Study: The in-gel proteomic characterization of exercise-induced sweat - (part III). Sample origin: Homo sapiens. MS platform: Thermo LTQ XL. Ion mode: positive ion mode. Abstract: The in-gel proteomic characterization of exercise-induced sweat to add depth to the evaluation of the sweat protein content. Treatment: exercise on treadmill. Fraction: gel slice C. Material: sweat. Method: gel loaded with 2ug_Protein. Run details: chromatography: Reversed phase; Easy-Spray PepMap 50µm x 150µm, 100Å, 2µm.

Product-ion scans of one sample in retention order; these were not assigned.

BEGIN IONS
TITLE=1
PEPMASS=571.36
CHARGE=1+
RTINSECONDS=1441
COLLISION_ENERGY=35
175.16 6
212.07 15
255.18 72
272.10 25
354.21 11
368.34 16
385.25 7
454.35 6
472.32 5
535.27 8
541.40 18
553.42 100
554.44 29
561.57 6
END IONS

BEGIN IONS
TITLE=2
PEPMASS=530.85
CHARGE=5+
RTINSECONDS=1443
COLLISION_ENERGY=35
298.78 57
476.39 22
520.72 45
558.65 16
563.14 27
587.06 17
591.30 24
595.22 16
599.34 49
642.04 15
659.37 93
674.36 52
680.03 100
686.03 20
END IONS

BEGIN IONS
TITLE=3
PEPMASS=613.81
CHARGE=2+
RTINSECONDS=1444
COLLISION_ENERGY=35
276.12 12
391.22 14
504.27 9
537.44 10
540.53 22
561.73 13
596.54 14
605.15 15
723.42 40
724.38 9
836.48 32
837.56 10
951.52 100
952.54 30
END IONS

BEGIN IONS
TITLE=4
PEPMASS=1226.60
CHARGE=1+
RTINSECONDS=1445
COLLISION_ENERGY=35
690.44 17
723.45 20
819.47 33
836.46 90
933.58 28
934.56 13
951.43 61
1062.50 18
1063.48 15
1080.58 52
1098.57 48
1191.63 19
1208.62 100
1209.64 74
END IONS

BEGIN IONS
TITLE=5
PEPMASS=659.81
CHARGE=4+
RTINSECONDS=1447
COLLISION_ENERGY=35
298.84 11
560.63 18
595.91 14
596.58 11
616.44 13
637.46 33
642.22 16
643.41 11
647.11 18
650.72 13
651.45 27
710.46 12
794.15 100
1004.25 11
END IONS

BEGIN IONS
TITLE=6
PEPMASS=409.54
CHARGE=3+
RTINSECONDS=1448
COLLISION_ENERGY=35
267.25 52
316.23 22
331.82 39
345.68 53
353.31 24
391.22 31
392.21 36
397.83 49
519.28 16
531.58 36
537.33 100
538.33 18
540.55 63
666.36 24
END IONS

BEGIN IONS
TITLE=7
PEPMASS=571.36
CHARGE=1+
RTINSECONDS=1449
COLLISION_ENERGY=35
175.08 6
212.18 12
255.04 80
272.08 26
354.23 10
368.20 15
385.38 6
454.31 7
525.34 5
535.29 8
541.37 17
553.43 100
554.45 28
561.64 7
END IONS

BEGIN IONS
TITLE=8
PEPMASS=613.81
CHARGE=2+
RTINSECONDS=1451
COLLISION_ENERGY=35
276.31 12
391.24 12
504.32 8
537.30 12
540.50 21
561.77 13
596.34 10
605.11 17
723.38 44
724.39 8
836.48 35
837.57 8
951.50 100
952.54 25
END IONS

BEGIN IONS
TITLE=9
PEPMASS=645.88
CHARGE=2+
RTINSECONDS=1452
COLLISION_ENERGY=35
546.51 3
555.41 20
565.01 14
603.92 100
618.92 78
627.44 18
628.06 40
635.81 15
636.65 21
END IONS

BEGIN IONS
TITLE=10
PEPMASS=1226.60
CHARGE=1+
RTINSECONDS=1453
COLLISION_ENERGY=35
690.31 16
723.41 18
819.56 26
836.46 100
933.50 26
934.51 12
951.50 51
1062.53 13
1063.47 12
1080.61 42
1098.62 38
1191.57 18
1208.61 86
1209.64 61
END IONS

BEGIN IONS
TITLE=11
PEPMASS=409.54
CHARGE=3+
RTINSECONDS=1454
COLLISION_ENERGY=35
267.31 53
316.09 21
331.82 40
345.81 63
353.34 26
391.13 45
392.17 43
397.81 56
531.50 35
537.27 100
538.38 20
540.53 81
561.23 20
666.43 28
END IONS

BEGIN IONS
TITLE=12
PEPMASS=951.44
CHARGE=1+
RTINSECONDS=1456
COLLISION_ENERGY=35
391.28 7
408.28 16
519.31 10
537.32 18
577.39 7
723.48 25
787.54 13
788.44 13
805.26 31
836.45 100
916.51 9
932.76 12
933.72 45
934.56 45
END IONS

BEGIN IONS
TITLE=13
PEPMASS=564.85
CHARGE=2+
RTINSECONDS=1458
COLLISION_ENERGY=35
488.34 16
491.83 32
547.40 45
548.08 27
555.84 57
556.57 100
771.59 21
872.56 80
873.60 25
883.66 16
982.62 36
983.61 42
1000.66 100
1001.67 34
END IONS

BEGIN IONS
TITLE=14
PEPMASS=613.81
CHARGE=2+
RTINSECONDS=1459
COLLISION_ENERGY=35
276.29 13
391.27 12
504.32 9
537.33 9
540.46 21
561.85 14
596.44 17
604.80 14
723.38 41
724.45 7
836.44 34
837.46 8
951.52 100
952.66 18
END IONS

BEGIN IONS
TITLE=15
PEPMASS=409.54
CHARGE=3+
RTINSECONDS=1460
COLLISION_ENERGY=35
267.15 41
331.85 39
345.61 48
353.29 30
391.19 47
392.16 48
397.80 56
401.18 21
531.54 38
537.33 100
538.38 23
540.29 43
540.99 30
666.36 28
END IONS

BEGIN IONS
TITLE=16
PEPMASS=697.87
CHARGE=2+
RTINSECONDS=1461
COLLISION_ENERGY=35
497.32 34
552.32 17
590.12 7
626.42 16
664.77 5
665.41 12
679.33 12
680.40 22
689.01 100
713.45 18
826.52 12
880.50 7
897.64 12
898.58 5
END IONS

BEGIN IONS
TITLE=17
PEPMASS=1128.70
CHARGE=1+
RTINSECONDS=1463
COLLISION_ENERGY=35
606.44 5
641.35 19
726.35 6
752.57 7
770.56 21
865.58 8
883.59 38
947.58 8
964.69 19
965.63 6
982.60 100
1000.34 14
1110.12 7
1110.80 26
END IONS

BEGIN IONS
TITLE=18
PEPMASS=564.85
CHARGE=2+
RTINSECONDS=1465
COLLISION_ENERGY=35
488.35 15
492.04 43
547.34 54
548.10 29
555.90 69
556.53 93
770.48 15
771.51 22
872.56 82
873.57 19
982.66 36
983.67 36
1000.61 100
1001.77 34
END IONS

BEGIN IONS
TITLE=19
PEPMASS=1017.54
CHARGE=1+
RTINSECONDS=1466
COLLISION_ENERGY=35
466.26 15
534.28 42
552.29 21
579.34 21
671.40 22
680.41 26
681.46 42
699.42 42
799.42 16
817.50 34
853.49 26
871.41 68
981.62 15
999.55 100
END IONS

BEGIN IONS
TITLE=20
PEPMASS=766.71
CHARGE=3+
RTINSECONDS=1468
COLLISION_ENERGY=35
400.23 67
529.44 42
664.94 30
706.07 26
714.58 97
748.67 33
749.58 43
754.62 22
755.42 68
871.47 37
885.69 58
941.25 36
949.99 100
950.69 41
END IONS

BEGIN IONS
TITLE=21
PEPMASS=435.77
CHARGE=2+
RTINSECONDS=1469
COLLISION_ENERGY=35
426.99 17
472.49 5
571.51 3
672.45 16
743.55 100
744.61 15
END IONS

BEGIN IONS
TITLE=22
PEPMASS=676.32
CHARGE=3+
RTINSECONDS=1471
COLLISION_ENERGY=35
244.12 11
623.31 30
629.30 100
754.64 26
819.13 25
821.65 12
869.46 36
870.12 51
883.80 14
892.44 30
893.08 37
941.28 12
943.02 41
943.66 66
END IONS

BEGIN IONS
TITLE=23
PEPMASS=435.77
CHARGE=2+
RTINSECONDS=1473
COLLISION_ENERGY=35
426.79 15
427.44 3
472.38 5
571.47 3
672.45 17
743.51 100
744.61 18
END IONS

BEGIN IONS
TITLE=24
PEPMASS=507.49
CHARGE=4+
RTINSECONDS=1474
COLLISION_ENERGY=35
237.10 5
472.21 11
489.15 5
490.09 5
497.98 9
580.22 15
623.28 16
629.25 100
652.91 5
748.43 11
749.46 4
END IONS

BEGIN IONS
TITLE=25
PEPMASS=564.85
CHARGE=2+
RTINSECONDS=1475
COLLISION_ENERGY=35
491.98 26
547.31 41
548.09 26
555.08 11
556.16 100
557.00 11
771.55 13
872.56 49
873.58 15
883.51 11
982.71 24
983.68 24
1000.63 67
1001.75 26
END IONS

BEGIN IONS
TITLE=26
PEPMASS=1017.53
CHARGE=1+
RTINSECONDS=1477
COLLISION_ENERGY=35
466.28 13
534.36 40
552.49 19
579.30 22
671.46 19
680.47 27
681.47 47
699.52 39
738.58 15
817.54 35
853.39 26
871.49 55
981.71 16
999.58 100
END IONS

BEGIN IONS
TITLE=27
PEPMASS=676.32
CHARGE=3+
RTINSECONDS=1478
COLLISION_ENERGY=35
244.15 12
623.18 28
629.27 99
652.95 13
658.23 20
754.47 18
818.90 18
819.67 15
869.72 66
883.54 12
884.30 11
892.50 35
893.18 21
943.29 100
END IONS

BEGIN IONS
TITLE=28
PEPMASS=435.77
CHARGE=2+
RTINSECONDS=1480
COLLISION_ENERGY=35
426.98 18
472.35 6
672.54 18
673.56 3
725.54 3
743.49 100
744.48 19
END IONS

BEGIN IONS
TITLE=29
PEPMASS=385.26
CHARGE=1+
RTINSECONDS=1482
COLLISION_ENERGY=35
158.11 6
175.02 91
254.18 15
266.13 6
272.22 6
298.11 7
323.24 12
332.19 14
341.12 9
349.25 100
350.26 8
357.23 7
367.21 57
368.22 24
END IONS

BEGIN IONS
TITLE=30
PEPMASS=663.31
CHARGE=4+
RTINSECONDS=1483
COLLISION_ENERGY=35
298.83 13
565.19 15
596.41 18
603.55 18
641.70 17
642.32 23
645.47 18
646.47 16
650.55 13
654.26 47
655.01 22
710.56 19
798.82 100
1020.22 15
END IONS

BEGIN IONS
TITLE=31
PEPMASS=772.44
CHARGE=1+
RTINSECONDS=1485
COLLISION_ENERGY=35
255.19 23
367.11 27
369.19 39
371.25 27
387.24 32
415.98 60
484.28 39
501.22 67
529.44 70
727.68 40
739.29 30
753.48 100
754.46 87
755.43 49
END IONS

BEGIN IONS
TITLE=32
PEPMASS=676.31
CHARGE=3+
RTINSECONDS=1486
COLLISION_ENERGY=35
623.31 34
629.20 93
629.82 24
658.23 34
659.09 39
664.67 22
819.02 25
869.80 100
883.76 24
892.42 36
893.11 29
934.42 24
942.97 50
943.76 86
END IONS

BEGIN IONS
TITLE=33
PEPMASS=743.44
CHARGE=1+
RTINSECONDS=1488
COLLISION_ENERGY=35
255.22 22
272.18 14
320.08 18
337.07 15
436.15 16
454.25 12
472.30 8
571.47 6
664.45 6
681.44 7
699.50 54
713.40 9
725.49 100
726.56 13
END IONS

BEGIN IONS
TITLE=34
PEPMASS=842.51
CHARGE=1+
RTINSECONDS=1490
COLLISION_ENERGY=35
255.16 14
272.24 13
353.24 9
436.25 39
454.18 17
472.37 12
535.26 26
553.36 21
571.39 13
798.55 67
812.65 15
823.85 15
824.62 100
825.60 34
END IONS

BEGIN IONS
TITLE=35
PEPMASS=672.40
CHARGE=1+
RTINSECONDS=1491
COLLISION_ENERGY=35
255.12 34
270.14 7
272.15 13
385.34 5
472.39 5
593.55 5
610.48 6
628.47 100
636.60 5
637.44 7
642.40 7
653.77 10
654.55 33
655.55 14
END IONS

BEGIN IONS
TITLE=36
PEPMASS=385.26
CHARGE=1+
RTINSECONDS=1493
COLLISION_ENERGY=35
175.14 87
254.00 16
266.13 10
272.24 8
298.14 7
323.21 11
332.25 15
341.11 9
349.22 100
350.22 7
357.13 9
366.56 13
367.23 64
368.27 25
END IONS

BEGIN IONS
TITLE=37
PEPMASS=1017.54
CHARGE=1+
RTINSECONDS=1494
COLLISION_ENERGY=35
534.37 36
552.25 25
579.35 17
653.29 14
671.49 21
680.34 25
681.45 41
699.44 35
738.49 14
817.47 26
853.42 17
871.61 54
998.83 21
999.57 100
END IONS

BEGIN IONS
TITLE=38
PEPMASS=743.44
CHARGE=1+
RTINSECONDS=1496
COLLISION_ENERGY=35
255.15 27
272.31 14
320.23 19
337.11 16
436.16 19
454.33 12
472.29 10
664.32 9
681.72 8
699.49 64
713.50 10
724.90 11
725.57 100
726.54 15
END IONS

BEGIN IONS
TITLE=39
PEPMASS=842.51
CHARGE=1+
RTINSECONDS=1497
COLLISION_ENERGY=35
255.21 11
272.12 11
385.25 8
436.19 41
454.27 15
472.33 12
535.25 23
553.46 16
571.44 16
798.57 60
807.54 9
812.64 16
824.55 100
825.54 24
END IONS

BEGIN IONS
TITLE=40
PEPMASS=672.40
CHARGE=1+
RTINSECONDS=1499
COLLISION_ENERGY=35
211.99 5
255.14 36
270.21 6
272.07 12
385.31 5
472.40 6
593.43 7
610.45 5
628.47 100
637.39 8
642.50 9
653.92 10
654.57 31
655.52 14
END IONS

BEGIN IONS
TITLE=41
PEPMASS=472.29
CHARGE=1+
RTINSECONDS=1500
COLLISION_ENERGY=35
140.18 4
158.02 9
175.16 19
212.20 12
255.00 100
272.19 36
280.24 6
436.21 4
437.25 4
442.28 17
453.78 7
454.45 18
455.32 7
END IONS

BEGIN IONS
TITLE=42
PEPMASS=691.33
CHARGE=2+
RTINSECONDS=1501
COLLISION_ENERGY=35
333.16 34
446.34 42
575.32 64
590.27 64
599.38 56
672.45 70
673.33 85
674.13 42
738.40 47
852.45 54
939.45 100
1068.62 84
1178.44 69
1197.69 91
END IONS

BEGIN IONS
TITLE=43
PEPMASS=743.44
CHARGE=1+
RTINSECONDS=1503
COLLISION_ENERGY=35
255.11 24
272.22 14
320.15 17
337.06 13
385.30 6
436.11 17
454.25 11
472.33 9
664.49 6
681.47 6
699.46 52
713.61 8
725.51 100
726.55 14
END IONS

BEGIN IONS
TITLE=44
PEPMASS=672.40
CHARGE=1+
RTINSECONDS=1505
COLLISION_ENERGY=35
255.15 38
270.09 8
272.17 11
383.22 5
385.22 5
472.28 6
593.37 7
628.44 100
637.48 7
642.41 9
653.83 6
654.49 36
655.48 19
662.76 8
END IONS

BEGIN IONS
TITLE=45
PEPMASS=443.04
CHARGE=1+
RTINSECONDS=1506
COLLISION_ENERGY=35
200.00 34
232.03 9
254.07 14
264.92 26
265.98 100
309.02 7
310.11 7
323.01 14
336.02 14
424.39 21
425.37 32
426.15 45
433.15 6
434.00 13
END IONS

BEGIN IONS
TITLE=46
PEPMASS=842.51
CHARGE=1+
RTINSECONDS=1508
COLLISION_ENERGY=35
255.22 10
272.29 11
436.23 34
454.19 16
472.41 11
535.23 23
553.40 17
571.40 12
780.53 9
798.60 58
812.63 17
823.69 11
824.54 100
825.50 25
END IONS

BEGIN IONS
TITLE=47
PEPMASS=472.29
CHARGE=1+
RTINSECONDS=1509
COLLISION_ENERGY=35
140.02 6
158.06 10
175.05 19
212.14 13
254.34 12
255.22 100
272.15 37
280.14 6
385.24 4
436.29 4
437.38 4
442.30 17
454.25 21
455.19 11
END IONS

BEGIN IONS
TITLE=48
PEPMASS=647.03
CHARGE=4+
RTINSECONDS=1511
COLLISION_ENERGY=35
237.14 13
394.97 30
618.11 38
622.66 35
744.40 13
745.92 16
746.79 41
752.67 19
777.95 23
783.70 58
784.31 100
831.75 22
890.37 13
899.71 14
END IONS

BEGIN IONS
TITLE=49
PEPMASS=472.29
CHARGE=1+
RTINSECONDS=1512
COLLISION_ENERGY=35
140.14 7
158.06 8
175.09 18
212.09 12
255.09 100
272.14 37
280.15 5
436.28 4
442.27 15
453.56 4
454.34 20
455.31 11
462.61 3
END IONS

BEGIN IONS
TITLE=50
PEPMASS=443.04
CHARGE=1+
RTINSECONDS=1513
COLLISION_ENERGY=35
200.09 34
232.09 9
254.15 11
264.89 34
265.98 100
310.08 9
323.08 14
336.19 11
413.92 11
424.16 32
425.17 35
426.13 55
433.18 29
434.00 13
END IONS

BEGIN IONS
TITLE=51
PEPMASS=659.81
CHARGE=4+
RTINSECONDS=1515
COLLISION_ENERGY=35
458.23 36
527.39 21
544.56 28
545.32 57
560.48 20
596.37 21
598.62 17
616.36 65
637.18 34
641.74 31
642.48 50
643.47 38
651.22 66
793.89 100
END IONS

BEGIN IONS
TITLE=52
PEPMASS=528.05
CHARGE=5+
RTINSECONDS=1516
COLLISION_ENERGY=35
298.70 44
385.27 20
510.38 48
517.92 37
520.00 20
559.76 23
583.52 19
595.95 53
651.39 21
655.96 100
669.55 46
675.52 92
681.37 26
927.57 28
END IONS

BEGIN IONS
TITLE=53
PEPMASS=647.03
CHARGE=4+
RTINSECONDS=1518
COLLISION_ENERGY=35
237.19 10
394.73 20
618.12 36
622.64 29
638.42 12
744.36 12
746.77 42
752.67 15
778.12 24
783.94 100
784.59 34
831.72 17
891.10 12
899.75 11
END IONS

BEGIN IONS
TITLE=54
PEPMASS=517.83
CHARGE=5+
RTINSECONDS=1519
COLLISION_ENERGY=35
379.01 15
422.03 12
452.50 18
484.82 15
487.95 34
567.90 74
568.63 25
605.33 100
605.97 43
623.56 40
632.38 53
633.04 23
662.06 78
726.33 18
END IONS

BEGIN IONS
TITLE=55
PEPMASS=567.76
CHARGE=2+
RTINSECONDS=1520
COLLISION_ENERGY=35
331.26 31
394.88 19
462.16 10
550.33 16
559.24 100
559.96 17
673.47 21
787.40 12
788.51 21
804.34 72
805.44 19
917.45 18
988.52 50
989.53 19
END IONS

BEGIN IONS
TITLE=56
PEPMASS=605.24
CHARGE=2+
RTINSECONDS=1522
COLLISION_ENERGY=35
490.21 10
499.17 8
539.85 8
546.79 9
548.90 7
555.84 23
582.47 12
583.40 5
586.79 9
587.53 18
591.30 24
595.41 27
596.33 100
1072.44 6
END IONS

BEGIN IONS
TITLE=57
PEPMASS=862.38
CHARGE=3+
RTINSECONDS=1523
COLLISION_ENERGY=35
673.45 19
784.00 34
823.83 29
829.76 30
844.50 19
850.87 50
1119.73 19
1124.60 20
1125.35 26
1128.36 33
1166.39 47
1175.06 51
1175.83 100
1220.35 30
END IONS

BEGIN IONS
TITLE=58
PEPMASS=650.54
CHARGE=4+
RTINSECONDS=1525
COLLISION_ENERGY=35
237.16 10
394.92 25
621.67 35
626.11 28
642.19 11
711.99 10
751.46 36
757.42 14
782.66 20
788.64 100
789.36 27
812.85 10
831.69 14
897.67 17
END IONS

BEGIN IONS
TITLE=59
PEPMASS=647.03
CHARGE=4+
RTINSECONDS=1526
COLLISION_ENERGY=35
237.09 8
394.86 19
618.10 26
622.58 26
638.56 9
745.64 7
746.71 26
750.48 7
752.69 10
778.16 18
784.15 100
831.74 16
890.66 12
899.73 8
END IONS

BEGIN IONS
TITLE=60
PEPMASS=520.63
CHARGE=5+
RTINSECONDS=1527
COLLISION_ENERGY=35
394.92 13
452.35 14
487.94 26
489.17 13
511.03 22
567.96 66
574.83 14
605.46 40
612.50 100
623.59 26
632.56 56
639.43 18
669.09 53
733.67 14
END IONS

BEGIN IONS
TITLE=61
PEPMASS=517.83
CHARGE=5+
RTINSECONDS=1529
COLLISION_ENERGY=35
452.45 12
487.70 17
499.14 11
500.21 12
567.79 44
568.53 15
605.50 100
612.56 25
623.34 29
624.05 18
630.57 20
632.56 49
662.09 42
726.60 16
END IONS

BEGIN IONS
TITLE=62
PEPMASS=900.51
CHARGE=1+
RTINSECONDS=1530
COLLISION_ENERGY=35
610.39 8
623.33 6
641.50 7
694.39 11
697.44 5
712.40 25
726.39 9
736.41 7
754.33 9
780.35 5
807.40 34
808.41 5
825.45 100
882.48 5
END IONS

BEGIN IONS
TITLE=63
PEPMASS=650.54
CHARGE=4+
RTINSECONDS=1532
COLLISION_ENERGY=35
237.12 10
394.77 20
621.68 37
626.11 26
642.16 11
751.11 18
751.71 20
757.51 12
782.80 28
788.65 100
789.28 35
812.77 9
897.46 9
898.08 11
END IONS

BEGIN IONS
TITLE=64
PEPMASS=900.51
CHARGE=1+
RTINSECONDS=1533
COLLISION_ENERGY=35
610.45 8
623.30 6
641.36 8
694.40 10
697.41 6
712.40 23
726.37 10
736.33 7
754.36 7
780.51 5
807.46 32
808.47 5
825.44 100
882.57 5
END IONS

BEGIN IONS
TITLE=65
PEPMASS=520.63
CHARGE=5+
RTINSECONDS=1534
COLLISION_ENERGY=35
487.80 35
502.16 49
503.12 31
511.53 51
567.95 71
574.85 47
605.44 71
612.41 100
630.51 30
632.62 60
639.56 60
661.93 41
669.07 49
726.55 28
END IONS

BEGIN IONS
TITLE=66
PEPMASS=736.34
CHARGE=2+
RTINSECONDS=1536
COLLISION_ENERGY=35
321.21 14
589.47 19
598.27 100
598.97 13
636.32 13
717.64 21
718.38 11
719.10 11
726.72 10
764.56 9
878.46 25
1035.58 28
1151.62 11
1195.56 41
END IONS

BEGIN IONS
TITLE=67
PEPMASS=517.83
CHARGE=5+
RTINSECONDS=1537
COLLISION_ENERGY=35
173.01 19
288.23 15
403.15 17
487.88 24
504.38 39
508.53 20
567.94 50
605.46 86
623.51 27
632.41 36
661.88 37
704.44 26
833.48 100
834.52 31
END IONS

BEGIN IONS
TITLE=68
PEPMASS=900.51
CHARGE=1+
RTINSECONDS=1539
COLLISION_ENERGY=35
610.44 8
623.37 5
641.33 7
694.40 9
697.31 6
712.40 25
726.36 9
736.37 6
754.38 7
780.39 5
807.48 32
808.49 5
825.40 100
882.51 5
END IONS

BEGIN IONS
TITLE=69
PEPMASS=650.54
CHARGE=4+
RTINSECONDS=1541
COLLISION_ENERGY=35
237.12 8
394.93 19
621.64 30
626.15 27
642.09 9
712.05 10
751.21 25
751.95 8
755.06 11
757.26 10
783.04 17
788.80 100
812.80 10
897.61 13
END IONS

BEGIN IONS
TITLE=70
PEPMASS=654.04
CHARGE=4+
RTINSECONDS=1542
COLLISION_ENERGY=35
237.07 11
394.79 20
625.13 46
629.67 36
645.64 18
756.37 28
760.00 10
762.20 13
787.28 22
787.98 13
793.30 100
793.94 45
817.22 10
904.46 11
END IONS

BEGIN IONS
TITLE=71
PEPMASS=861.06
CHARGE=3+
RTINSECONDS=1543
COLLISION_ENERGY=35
731.55 21
791.54 14
810.76 18
833.95 10
840.09 17
842.52 75
843.50 50
965.79 100
1001.07 24
1001.74 15
1081.46 58
1145.86 9
1174.09 12
1174.90 11
END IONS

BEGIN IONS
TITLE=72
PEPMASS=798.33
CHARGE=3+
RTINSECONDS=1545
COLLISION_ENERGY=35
237.13 5
778.65 7
780.23 7
786.73 11
843.08 10
899.69 13
949.95 7
950.75 8
1000.50 21
1001.19 18
1047.38 6
1056.26 24
1065.27 100
1066.16 10
END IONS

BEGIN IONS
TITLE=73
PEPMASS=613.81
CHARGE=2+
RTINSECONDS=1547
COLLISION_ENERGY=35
276.16 10
391.24 14
504.32 11
537.25 10
540.50 17
561.75 16
595.36 15
596.20 23
598.71 10
603.96 64
605.13 20
723.42 44
836.43 38
951.51 100
END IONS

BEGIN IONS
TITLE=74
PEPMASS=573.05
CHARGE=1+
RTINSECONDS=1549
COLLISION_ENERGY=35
210.00 100
255.12 11
343.21 14
360.34 8
386.14 19
458.27 50
459.28 10
501.25 8
527.30 7
529.25 20
554.42 35
555.30 42
556.09 56
564.07 19
END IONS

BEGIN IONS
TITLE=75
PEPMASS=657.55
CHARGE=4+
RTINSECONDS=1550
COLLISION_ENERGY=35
433.39 23
589.33 19
593.51 37
596.61 23
628.79 22
634.27 40
639.72 32
644.79 41
648.44 23
649.18 22
791.02 100
797.83 45
798.45 22
1007.97 27
END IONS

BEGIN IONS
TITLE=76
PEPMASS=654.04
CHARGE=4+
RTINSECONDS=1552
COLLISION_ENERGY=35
237.08 8
394.75 20
625.16 28
629.73 24
632.47 11
645.49 21
716.91 9
753.86 12
755.53 11
756.28 19
761.89 10
787.60 25
793.55 100
904.75 14
END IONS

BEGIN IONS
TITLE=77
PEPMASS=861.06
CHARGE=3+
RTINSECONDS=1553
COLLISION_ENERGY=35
731.52 24
791.48 67
810.60 16
833.89 13
840.08 18
842.55 100
843.49 63
965.83 93
1001.05 19
1001.75 23
1081.04 21
1081.82 24
1145.85 13
1174.82 13
END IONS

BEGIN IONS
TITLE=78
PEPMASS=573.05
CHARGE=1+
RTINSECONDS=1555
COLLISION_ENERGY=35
210.05 100
255.15 10
256.17 8
343.27 12
360.17 9
386.22 17
458.32 49
459.17 12
529.29 12
538.24 7
554.32 26
555.24 45
556.10 60
564.05 17
END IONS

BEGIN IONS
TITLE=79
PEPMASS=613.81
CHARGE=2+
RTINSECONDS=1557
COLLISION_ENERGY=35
276.13 13
391.22 10
537.31 10
540.32 13
561.91 17
595.22 15
596.23 25
598.81 9
604.03 38
604.92 16
723.35 44
836.47 34
951.48 100
952.55 14
END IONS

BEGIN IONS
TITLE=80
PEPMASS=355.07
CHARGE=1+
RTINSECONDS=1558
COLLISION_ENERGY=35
266.96 100
284.36 4
285.06 12
337.14 8
339.08 3
END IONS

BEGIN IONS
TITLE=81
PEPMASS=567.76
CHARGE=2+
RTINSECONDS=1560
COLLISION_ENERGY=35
331.25 28
395.15 13
522.39 13
549.12 40
550.20 40
558.15 22
559.18 100
559.90 30
673.45 23
788.55 22
804.28 73
805.43 23
988.52 43
989.60 16
END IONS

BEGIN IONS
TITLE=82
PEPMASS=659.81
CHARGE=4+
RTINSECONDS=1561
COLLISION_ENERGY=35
596.43 23
616.41 50
629.48 27
633.17 59
637.27 43
641.58 32
642.40 33
643.45 32
647.11 24
650.77 41
651.44 26
739.38 40
793.99 100
794.62 22
END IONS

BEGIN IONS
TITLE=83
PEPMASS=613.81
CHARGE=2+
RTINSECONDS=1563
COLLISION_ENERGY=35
276.07 11
391.30 12
504.32 11
540.34 17
561.79 13
595.50 17
596.47 27
599.14 13
604.00 46
605.01 20
723.37 42
836.44 31
951.51 100
952.51 13
END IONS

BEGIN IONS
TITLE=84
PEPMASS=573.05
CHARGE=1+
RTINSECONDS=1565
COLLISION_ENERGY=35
210.06 100
255.08 10
343.13 18
360.18 10
386.26 23
458.27 47
459.22 12
501.38 10
529.32 13
554.35 25
555.12 55
555.99 72
559.65 11
563.70 16
END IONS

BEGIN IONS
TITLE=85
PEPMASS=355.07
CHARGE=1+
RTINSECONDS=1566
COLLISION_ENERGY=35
267.00 100
284.31 3
284.94 12
327.00 3
336.96 11
339.04 4
END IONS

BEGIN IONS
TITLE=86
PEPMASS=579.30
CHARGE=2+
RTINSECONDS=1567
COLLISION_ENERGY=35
345.28 4
382.25 4
383.20 6
454.18 5
459.35 12
551.36 5
561.17 8
562.12 13
569.33 8
570.51 100
572.53 8
687.42 16
758.45 9
873.52 7
END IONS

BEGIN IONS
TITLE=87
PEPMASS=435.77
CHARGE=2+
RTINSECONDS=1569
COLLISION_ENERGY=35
399.12 4
417.09 15
418.17 10
426.31 8
427.03 18
472.30 6
672.46 19
673.53 5
743.53 100
744.52 24
END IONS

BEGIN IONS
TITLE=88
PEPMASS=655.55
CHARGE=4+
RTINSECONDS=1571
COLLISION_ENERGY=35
298.85 44
499.35 28
591.66 26
596.25 100
603.64 34
637.75 79
710.44 24
797.75 26
955.44 28
956.23 34
1004.01 44
1004.77 43
1012.50 42
1013.33 59
END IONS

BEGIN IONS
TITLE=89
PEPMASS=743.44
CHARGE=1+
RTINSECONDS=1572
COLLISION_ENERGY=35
255.15 25
272.08 14
320.09 15
337.02 12
385.32 7
436.28 13
454.38 11
472.21 7
681.55 7
699.50 55
708.54 6
713.37 9
725.49 100
726.55 16
END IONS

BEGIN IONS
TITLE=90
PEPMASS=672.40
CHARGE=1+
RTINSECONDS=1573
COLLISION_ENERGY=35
255.10 36
272.22 12
385.27 7
628.49 100
637.38 8
638.59 13
639.40 26
640.09 17
642.42 11
653.61 13
654.49 47
655.46 16
662.73 23
663.49 9
END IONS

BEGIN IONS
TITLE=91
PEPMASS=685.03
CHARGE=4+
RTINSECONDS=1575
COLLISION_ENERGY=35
394.86 18
656.37 16
660.61 21
667.30 16
676.48 27
797.39 29
801.28 8
802.86 8
803.67 10
828.74 20
831.67 8
834.87 100
858.69 9
975.73 9
END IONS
